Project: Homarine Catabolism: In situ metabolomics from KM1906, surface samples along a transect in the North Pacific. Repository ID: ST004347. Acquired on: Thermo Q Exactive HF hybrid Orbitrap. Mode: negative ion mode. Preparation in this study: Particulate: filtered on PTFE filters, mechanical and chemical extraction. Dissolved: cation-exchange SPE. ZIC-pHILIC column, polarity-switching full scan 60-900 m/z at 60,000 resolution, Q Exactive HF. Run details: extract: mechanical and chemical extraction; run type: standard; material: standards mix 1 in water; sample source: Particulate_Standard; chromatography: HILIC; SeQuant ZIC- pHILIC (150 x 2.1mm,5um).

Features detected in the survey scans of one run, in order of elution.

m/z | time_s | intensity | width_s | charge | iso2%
286.912 | 73 | 7.1e4 | 31 | - | -
88.003 | 73 | 6.2e4 | 12 | - | -
128.034 | 73 | 4.7e4 | 5 | - | -
171.066 | 74 | 7.9e4 | 11 | - | -
112.984 | 74 | 6.8e4 | 17 | - | -
227.105 | 74 | 8.9e4 | 10 | - | -
130.040 | 74 | 5.9e4 | 8 | - | -
201.112 | 76 | 9.8e4 | 48 | - | -
326.188 | 76 | 5.5e4 | 16 | - | -
92.024 | 76 | 5.4e4 | 13 | - | -
89.023 | 78 | 1.7e5 | 174 | - | -
162.959 | 78 | 7.4e4 | 13 | - | -
185.154 | 78 | 5.6e4 | 7 | - | -
100.039 | 79 | 6.2e4 | 17 | - | -
283.630 | 79 | 6.1e4 | 30 | - | -
292.891 | 80 | 7.5e4 | 44 | - | -
276.932 | 80 | 7.2e4 | 5 | - | -
227.101 | 81 | 9.2e4 | 10 | - | -
136.941 | 81 | 5.0e4 | 12 | - | -
435.957 | 84 | 1.4e5 | 6 | - | -
158.016 | 84 | 7.9e4 | 9 | - | -
280.952 | 85 | 1.0e5 | 4 | - | -
63.961 | 85 | 5.7e4 | 12 | - | -
227.057 | 85 | 4.7e4 | 11 | - | -
290.140 | 86 | 1.3e5 | 6 | - | -
447.134 | 86 | 8.0e4 | 8 | - | -
281.052 | 87 | 5.4e4 | 8 | - | -
116.933 | 88 | 1.8e5 | 125 | - | -
435.058 | 88 | 8.0e4 | 6 | - | -
112.998 | 88 | 6.7e4 | 29 | - | -
476.073 | 88 | 6.2e4 | 6 | - | -
135.035 | 89 | 6.4e4 | 26 | - | -
150.027 | 89 | 6.2e4 | 4 | - | -
587.042 | 89 | 3.0e5 | 9 | 1 | -
323.063 | 89 | 1.8e5 | 8 | - | -
561.095 | 89 | 9.4e4 | 7 | - | -
132.056 | 90 | 3.2e5 | 7 | - | -
120.056 | 90 | 1.7e5 | 8 | - | -
61.017 | 90 | 1.1e5 | 9 | - | -
118.040 | 90 | 9.1e4 | 8 | - | -
326.188 | 91 | 6.4e4 | 8 | - | -
199.170 | 92 | 2.7e5 | 28 | - | -
188.938 | 92 | 5.7e4 | 7 | - | -
188.092 | 92 | 4.5e4 | 9 | - | -
212.235 | 93 | 8.1e4 | 23 | - | -
249.970 | 93 | 7.6e4 | 13 | - | -
138.940 | 93 | 4.8e4 | 27 | - | -
100.039 | 94 | 6.6e4 | 7 | - | -
257.239 | 94 | 6.3e4 | 5 | - | -
185.154 | 95 | 9.4e4 | 31 | - | -
305.082 | 96 | 5.9e4 | 7 | - | -
301.159 | 96 | 5.4e4 | 13 | - | -
155.946 | 96 | 5.1e4 | 7 | - | -
312.172 | 96 | 4.4e4 | 8 | - | -
61.001 | 97 | 2.1e5 | 12 | - | -
72.008 | 97 | 6.5e4 | 9 | - | -
127.075 | 97 | 5.0e4 | 11 | - | -
61.017 | 99 | 1.1e5 | 12 | - | -
135.044 | 99 | 5.0e4 | 10 | - | -
215.009 | 100 | 7.3e4 | 22 | - | -
184.937 | 100 | 5.8e4 | 7 | - | -
253.217 | 101 | 7.0e4 | 6 | - | -
91.021 | 102 | 2.8e5 | 66 | - | -
165.040 | 102 | 1.7e5 | 10 | - | -
212.018 | 102 | 1.2e5 | 11 | - | -
227.094 | 102 | 8.5e4 | 12 | - | -
337.331 | 102 | 8.5e4 | 27 | - | -
103.039 | 102 | 5.5e4 | 17 | - | -
344.048 | 103 | 2.4e5 | 7 | - | -
380.978 | 103 | 2.1e5 | 6 | - | -
532.995 | 103 | 1.9e5 | 8 | - | -
343.026 | 103 | 8.4e4 | 8 | - | -
298.914 | 103 | 8.1e4 | 21 | - | -
107.049 | 103 | 5.4e4 | 13 | - | -
258.150 | 105 | 2.8e5 | 15 | - | -
474.285 | 105 | 7.5e4 | 11 | - | -
339.904 | 105 | 7.1e4 | 15 | - | -
65.997 | 106 | 7.8e4 | 16 | - | -
168.049 | 106 | 8.0e4 | 21 | - | -
212.132 | 108 | 1.8e5 | 54 | - | -
135.035 | 108 | 7.0e4 | 20 | - | -
112.998 | 108 | 6.9e4 | 4 | - | -
305.082 | 108 | 6.2e4 | 9 | - | -
145.086 | 109 | 9.9e4 | 8 | - | -
227.095 | 109 | 7.9e4 | 8 | - | -
128.034 | 109 | 7.1e4 | 14 | - | -
100.039 | 109 | 6.8e4 | 12 | - | -
135.044 | 109 | 5.0e4 | 5 | - | -
121.028 | 110 | 2.5e5 | 97 | - | -
211.911 | 110 | 1.3e5 | 10 | - | -
171.102 | 110 | 1.1e5 | 25 | - | -
292.192 | 110 | 9.6e4 | 89 | - | -
242.176 | 111 | 2.0e5 | 45 | - | -
126.904 | 111 | 1.7e5 | 92 | - | -
212.016 | 111 | 1.7e5 | 18 | - | -
93.018 | 111 | 1.0e5 | 10 | - | -
87.008 | 111 | 6.8e4 | 17 | - | -
143.070 | 111 | 6.3e4 | 23 | - | -
239.140 | 112 | 1.5e5 | 33 | - | -
157.011 | 112 | 1.3e5 | 27 | - | -
109.941 | 114 | 1.9e5 | 191 | - | -
145.051 | 114 | 1.9e5 | 12 | - | -
212.236 | 114 | 1.2e5 | 11 | - | -
72.008 | 114 | 8.3e4 | 26 | - | -
95.024 | 114 | 7.9e4 | 20 | - | -
136.051 | 115 | 1.4e5 | 12 | - | -
238.127 | 115 | 7.7e4 | 21 | - | -
199.007 | 117 | 1.4e5 | 41 | - | -
207.031 | 117 | 1.2e5 | 6 | - | -
215.009 | 117 | 7.3e4 | 18 | - | -
132.056 | 118 | 3.1e5 | 6 | - | -
120.056 | 118 | 2.1e5 | 6 | - | -
313.931 | 118 | 2.0e5 | 45 | - | -
105.045 | 118 | 1.5e5 | 12 | - | -
134.035 | 118 | 1.5e5 | 10 | - | -
227.090 | 118 | 1.4e5 | 18 | - | -
130.040 | 118 | 1.4e5 | 15 | - | -
171.066 | 118 | 1.3e5 | 11 | - | -
150.066 | 118 | 1.1e5 | 12 | - | -
159.011 | 118 | 5.8e4 | 14 | - | -
311.169 | 118 | 2.6e5 | 127 | - | -
191.038 | 118 | 1.8e5 | 6 | - | -
293.176 | 118 | 1.7e5 | 87 | - | -
194.939 | 118 | 1.5e5 | 54 | - | -
184.937 | 118 | 1.1e5 | 54 | - | -
227.057 | 118 | 7.0e4 | 20 | - | -
265.148 | 119 | 1.1e5 | 38 | - | -
118.917 | 119 | 9.7e4 | 37 | - | -
112.998 | 119 | 8.9e4 | 7 | - | -
123.933 | 119 | 6.7e4 | 44 | - | -
265.157 | 119 | 6.0e4 | 18 | - | -
81.045 | 120 | 1.0e5 | 11 | - | -
286.912 | 120 | 9.8e4 | 41 | - | -
210.931 | 120 | 9.4e4 | 60 | - | -
148.051 | 120 | 9.4e4 | 11 | - | -
107.024 | 120 | 8.8e4 | 10 | - | -
123.887 | 120 | 5.7e4 | 20 | - | -
109.040 | 121 | 3.5e5 | 7 | - | -
82.040 | 121 | 2.0e5 | 6 | - | -
82.029 | 121 | 1.9e5 | 6 | - | -
68.013 | 121 | 1.8e5 | 7 | - | -
65.997 | 121 | 1.8e5 | 11 | - | -
92.024 | 121 | 1.8e5 | 8 | - | -
65.013 | 121 | 1.6e5 | 6 | - | -
123.901 | 121 | 1.3e5 | 49 | - | -
336.899 | 121 | 1.3e5 | 51 | - | -
110.035 | 121 | 1.0e5 | 17 | - | -
99.019 | 121 | 8.7e4 | 17 | - | -
114.019 | 121 | 8.6e4 | 53 | - | -
80.916 | 121 | 7.9e4 | 11 | - | -
337.331 | 121 | 7.2e4 | 13 | - | -
138.066 | 121 | 6.3e4 | 11 | - | -
122.035 | 121 | 5.6e4 | 5 | - | -
201.113 | 122 | 1.2e5 | 6 | - | -
215.082 | 122 | 6.9e4 | 7 | - | -
170.027 | 122 | 5.8e4 | 6 | - | -
228.069 | 123 | 9.9e4 | 125 | - | -
61.001 | 124 | 3.2e5 | 27 | - | -
114.935 | 124 | 2.6e5 | 18 | - | -
281.248 | 124 | 2.0e5 | 130 | - | -
297.153 | 124 | 1.3e5 | 33 | - | -
168.049 | 124 | 9.4e4 | 43 | - | -
283.630 | 124 | 6.0e4 | 10 | - | -
61.998 | 125 | 1.9e5 | 178 | - | -
131.070 | 125 | 7.4e4 | 10 | - | -
185.154 | 126 | 6.2e4 | 11 | - | -
61.017 | 127 | 2.4e5 | 6 | - | -
154.086 | 127 | 1.9e5 | 27 | - | -
212.236 | 127 | 1.2e5 | 9 | - | -
185.118 | 127 | 5.4e4 | 6 | - | -
109.040 | 128 | 2.8e5 | 11 | - | -
312.172 | 128 | 6.0e4 | 7 | - | -
61.001 | 129 | 2.4e5 | 8 | - | -
71.013 | 129 | 1.4e5 | 18 | - | -
221.154 | 129 | 9.5e4 | 70 | - | -
136.047 | 129 | 8.9e4 | 4 | - | -
339.904 | 129 | 6.8e4 | 8 | - | -
151.039 | 129 | 5.4e4 | 10 | - | -
336.327 | 130 | 2.6e5 | 129 | - | -
173.081 | 130 | 2.2e5 | 5 | - | -
159.029 | 130 | 1.9e5 | 5 | - | -
61.036 | 130 | 5.8e4 | 6 | - | -
88.039 | 130 | 5.8e4 | 9 | - | -
212.018 | 130 | 1.4e5 | 73 | - | -
326.188 | 130 | 6.4e4 | 27 | - | -
192.911 | 130 | 6.1e4 | 6 | - | -
215.082 | 130 | 5.5e4 | 9 | - | -
139.937 | 131 | 1.9e5 | 137 | - | -
149.000 | 131 | 1.8e5 | 4 | - | -
141.937 | 131 | 6.2e4 | 6 | - | -
100.039 | 132 | 7.1e4 | 48 | - | -
158.016 | 132 | 6.0e4 | 11 | - | -
273.883 | 132 | 5.7e4 | 8 | - | -
112.998 | 133 | 9.6e4 | 9 | - | -
74.990 | 133 | 7.4e4 | 17 | - | -
316.151 | 134 | 2.1e5 | 5 | - | -
159.102 | 134 | 1.8e5 | 4 | - | -
227.086 | 134 | 1.1e5 | 17 | - | -
143.070 | 134 | 1.1e5 | 12 | - | -
157.086 | 134 | 9.4e4 | 86 | - | -
123.890 | 134 | 5.1e4 | 8 | - | -
137.986 | 134 | 4.9e4 | 13 | - | -
146.027 | 134 | 4.6e4 | 6 | - | -
221.031 | 135 | 2.6e5 | 3 | - | -
243.160 | 135 | 2.1e5 | 4 | - | -
297.047 | 135 | 1.9e5 | 4 | - | -
122.071 | 135 | 1.3e5 | 6 | - | -
155.946 | 135 | 8.2e4 | 23 | - | -
132.056 | 136 | 3.5e5 | 5 | - | -
82.040 | 136 | 2.7e5 | 18 | - | -
82.029 | 136 | 2.6e5 | 4 | - | -
92.024 | 136 | 2.5e5 | 5 | - | -
145.051 | 136 | 2.3e5 | 18 | - | -
65.013 | 136 | 2.1e5 | 20 | - | -
120.056 | 136 | 2.0e5 | 11 | - | -
136.051 | 136 | 1.8e5 | 9 | - | -
121.051 | 136 | 1.3e5 | 21 | - | -
133.051 | 136 | 1.3e5 | 11 | - | -
81.045 | 136 | 1.2e5 | 19 | - | -
107.024 | 136 | 1.1e5 | 21 | - | -
130.040 | 136 | 1.1e5 | 13 | - | -
131.035 | 136 | 9.2e4 | 6 | - | -
124.051 | 136 | 9.0e4 | 17 | - | -
99.019 | 136 | 7.1e4 | 20 | - | -
232.924 | 137 | 3.5e5 | 18 | - | -
310.902 | 137 | 1.5e5 | 19 | - | -
174.954 | 137 | 1.2e5 | 32 | - | -
188.092 | 137 | 8.2e4 | 19 | - | -
186.113 | 137 | 8.0e4 | 6 | - | -
233.924 | 137 | 6.4e4 | 6 | - | -
137.035 | 137 | 6.2e4 | 10 | - | -
86.024 | 138 | 1.9e5 | 31 | - | -
63.961 | 138 | 6.2e4 | 17 | - | -
162.959 | 139 | 9.2e4 | 19 | - | -
103.039 | 139 | 7.9e4 | 15 | - | -
188.938 | 139 | 7.7e4 | 30 | - | -
156.029 | 140 | 2.5e5 | 8 | - | -
208.934 | 140 | 1.7e5 | 39 | - | -
292.892 | 140 | 1.0e5 | 22 | - | -
128.034 | 140 | 6.9e4 | 30 | - | -
158.016 | 140 | 5.6e4 | 11 | - | -
123.901 | 141 | 2.3e5 | 6 | - | -
173.957 | 141 | 1.9e5 | 47 | - | -
159.066 | 141 | 8.3e4 | 15 | - | -
206.046 | 141 | 5.0e4 | 9 | - | -
350.861 | 141 | 4.9e4 | 14 | - | -
61.017 | 142 | 2.3e5 | 7 | - | -
234.932 | 142 | 6.5e4 | 12 | - | -
74.024 | 142 | 3.4e5 | 13 | - | -
362.022 | 142 | 7.5e4 | 6 | - | -
212.240 | 142 | 7.2e4 | 6 | - | -
227.082 | 142 | 6.8e4 | 6 | - | -
206.041 | 142 | 5.4e4 | 11 | - | -
101.060 | 143 | 2.4e5 | 9 | - | -
61.017 | 143 | 1.6e5 | 5 | - | -
396.009 | 143 | 9.3e4 | 9 | - | -
474.286 | 143 | 7.4e4 | 11 | - | -
165.040 | 143 | 6.4e4 | 12 | - | -
100.076 | 144 | 1.3e5 | 14 | - | -
166.048 | 144 | 8.8e4 | 15 | - | -
249.970 | 144 | 5.4e4 | 6 | - | -
123.055 | 145 | 1.9e5 | 18 | - | -
95.024 | 145 | 8.1e4 | 23 | - | -
151.039 | 145 | 7.7e4 | 19 | - | -
165.018 | 145 | 5.9e4 | 7 | - | -
80.916 | 145 | 5.1e4 | 8 | - | -
337.906 | 146 | 2.7e5 | 36 | - | -
116.933 | 146 | 2.6e5 | 33 | - | -
134.035 | 146 | 1.9e5 | 5 | - | -
118.040 | 146 | 7.4e4 | 23 | - | -
164.034 | 146 | 7.1e4 | 46 | - | -
122.034 | 146 | 6.8e4 | 8 | - | -
123.901 | 147 | 2.6e5 | 39 | - | -
125.899 | 147 | 1.0e5 | 22 | - | -
215.083 | 147 | 6.0e4 | 8 | - | -
339.904 | 148 | 1.6e5 | 24 | - | -
135.049 | 148 | 5.6e4 | 13 | - | -
127.896 | 148 | 4.6e4 | 7 | - | -
227.083 | 149 | 9.5e4 | 6 | - | -
253.217 | 149 | 6.3e4 | 7 | - | -
138.943 | 149 | 4.9e4 | 11 | - | -
273.883 | 149 | 4.8e4 | 6 | - | -
248.080 | 150 | 6.4e4 | 18 | - | -
99.044 | 150 | 5.6e4 | 18 | - | -
111.019 | 151 | 6.9e4 | 22 | - | -
63.961 | 151 | 5.9e4 | 7 | - | -
157.086 | 151 | 5.7e4 | 17 | - | -
124.990 | 152 | 1.0e5 | 11 | - | -
105.935 | 152 | 7.5e4 | 28 | - | -
298.914 | 153 | 6.3e4 | 11 | - | -
170.027 | 153 | 5.6e4 | 7 | - | -
80.916 | 155 | 5.6e4 | 7 | - | -
227.079 | 157 | 8.6e4 | 27 | - | -
63.961 | 157 | 6.5e4 | 5 | - | -
79.956 | 157 | 4.4e4 | 11 | - | -
379.027 | 158 | 2.1e5 | 33 | - | -
386.157 | 158 | 1.7e5 | 35 | - | -
212.133 | 158 | 1.1e5 | 22 | - | -
123.893 | 158 | 4.7e4 | 29 | - | -
138.940 | 159 | 6.8e4 | 17 | - | -
135.035 | 159 | 6.7e4 | 52 | - | -
253.217 | 159 | 6.0e4 | 7 | - | -
135.970 | 160 | 1.4e5 | 40 | - | -
337.330 | 160 | 4.8e4 | 9 | - | -
165.040 | 161 | 5.5e4 | 9 | - | -
162.959 | 161 | 5.2e4 | 10 | - | -
316.151 | 161 | 5.0e4 | 7 | - | -
151.039 | 163 | 8.1e4 | 44 | - | -
196.903 | 163 | 4.3e4 | 9 | - | -
305.082 | 164 | 1.0e5 | 24 | - | -
65.997 | 165 | 1.2e5 | 6 | - | -
65.013 | 165 | 9.8e4 | 5 | - | -
126.032 | 165 | 6.8e4 | 8 | - | -
103.039 | 165 | 6.0e4 | 49 | - | -
150.066 | 165 | 4.9e4 | 9 | - | -
263.065 | 166 | 2.4e5 | 36 | - | -
192.911 | 166 | 6.7e4 | 18 | - | -
303.057 | 166 | 6.1e4 | 8 | - | -
279.057 | 167 | 2.2e5 | 31 | - | -
285.073 | 167 | 7.2e4 | 36 | - | -
145.051 | 168 | 7.7e4 | 8 | - | -
483.173 | 169 | 1.3e5 | 26 | - | -
227.083 | 169 | 7.6e4 | 9 | - | -
201.113 | 169 | 6.9e4 | 17 | - | -
249.970 | 169 | 5.4e4 | 9 | - | -
99.925 | 169 | 5.3e4 | 26 | - | -
127.075 | 169 | 5.0e4 | 7 | - | -
80.916 | 170 | 6.0e4 | 22 | - | -
248.080 | 170 | 8.6e4 | 8 | - | -
238.127 | 170 | 7.6e4 | 28 | - | -
278.063 | 170 | 7.0e4 | 25 | - | -
423.034 | 170 | 4.7e4 | 8 | - | -
72.008 | 171 | 5.8e4 | 16 | - | -
143.070 | 173 | 6.5e4 | 42 | - | -
286.912 | 173 | 4.6e4 | 12 | - | -
165.018 | 174 | 8.1e4 | 87 | - | -
157.011 | 174 | 7.2e4 | 4 | - | -
215.009 | 174 | 7.0e4 | 13 | - | -
118.040 | 174 | 5.2e4 | 7 | - | -
170.996 | 175 | 8.7e4 | 155 | - | -
325.065 | 175 | 7.2e4 | 23 | - | -
127.039 | 175 | 6.7e4 | 35 | - | -
158.126 | 175 | 6.6e4 | 8 | - | -
138.940 | 175 | 5.8e4 | 13 | - | -
61.001 | 176 | 1.9e5 | 30 | - | -
114.019 | 176 | 6.9e4 | 20 | - | -
117.055 | 176 | 6.5e4 | 26 | - | -
316.151 | 176 | 6.3e4 | 34 | - | -
122.071 | 176 | 4.3e4 | 7 | - | -
82.960 | 177 | 6.8e4 | 9 | - | -
99.008 | 178 | 6.0e4 | 19 | - | -
132.056 | 179 | 2.1e5 | 9 | - | -
145.051 | 179 | 1.0e5 | 5 | - | -
92.024 | 179 | 9.2e4 | 15 | - | -
105.045 | 179 | 7.7e4 | 5 | - | -
123.940 | 179 | 5.2e4 | 40 | - | -
162.959 | 179 | 5.2e4 | 4 | - | -
107.035 | 180 | 2.6e5 | 14 | - | -
358.881 | 180 | 7.6e4 | 27 | - | -
103.998 | 180 | 6.7e4 | 16 | - | -
93.017 | 180 | 5.7e4 | 9 | - | -
185.154 | 181 | 8.4e4 | 4 | - | -
210.931 | 181 | 7.7e4 | 23 | - | -
129.018 | 181 | 6.1e4 | 11 | - | -
128.034 | 181 | 5.6e4 | 16 | - | -
157.011 | 182 | 9.4e4 | 17 | - | -
127.050 | 182 | 8.8e4 | 26 | - | -
63.961 | 182 | 5.6e4 | 25 | - | -
111.936 | 183 | 8.9e4 | 66 | - | -
164.034 | 183 | 4.4e4 | 9 | - | -
227.201 | 184 | 1.8e5 | 170 | - | -
65.013 | 184 | 8.4e4 | 17 | - | -
107.043 | 184 | 8.0e4 | 6 | - | -
148.051 | 184 | 7.8e4 | 11 | - | -
121.051 | 184 | 7.8e4 | 21 | - | -
265.157 | 185 | 6.8e4 | 68 | - | -
283.630 | 185 | 5.9e4 | 51 | - | -
141.937 | 185 | 5.6e4 | 10 | - | -
241.217 | 186 | 7.3e4 | 43 | - | -
163.062 | 186 | 6.5e4 | 15 | - | -
326.188 | 186 | 6.2e4 | 32 | - | -
127.039 | 187 | 5.5e4 | 8 | - | -
134.972 | 187 | 5.8e4 | 53 | - | -
227.057 | 187 | 5.7e4 | 14 | - | -
369.301 | 188 | 1.1e5 | 50 | - | -
227.081 | 188 | 8.2e4 | 14 | - | -
100.039 | 188 | 6.5e4 | 18 | - | -
99.019 | 188 | 6.0e4 | 16 | - | -
337.331 | 189 | 6.1e4 | 28 | - | -
61.000 | 191 | 2.8e5 | 63 | - | -
61.017 | 191 | 1.7e5 | 18 | - | -
99.925 | 191 | 5.7e4 | 7 | - | -
212.131 | 192 | 1.3e5 | 24 | - | -
88.039 | 192 | 8.0e4 | 64 | - | -
61.017 | 193 | 2.3e5 | 12 | - | -
91.029 | 193 | 1.7e5 | 8 | - | -
123.901 | 193 | 1.4e5 | 8 | - | -
212.235 | 193 | 9.5e4 | 36 | - | -
206.046 | 193 | 5.3e4 | 4 | - | -
99.008 | 193 | 5.3e4 | 7 | - | -
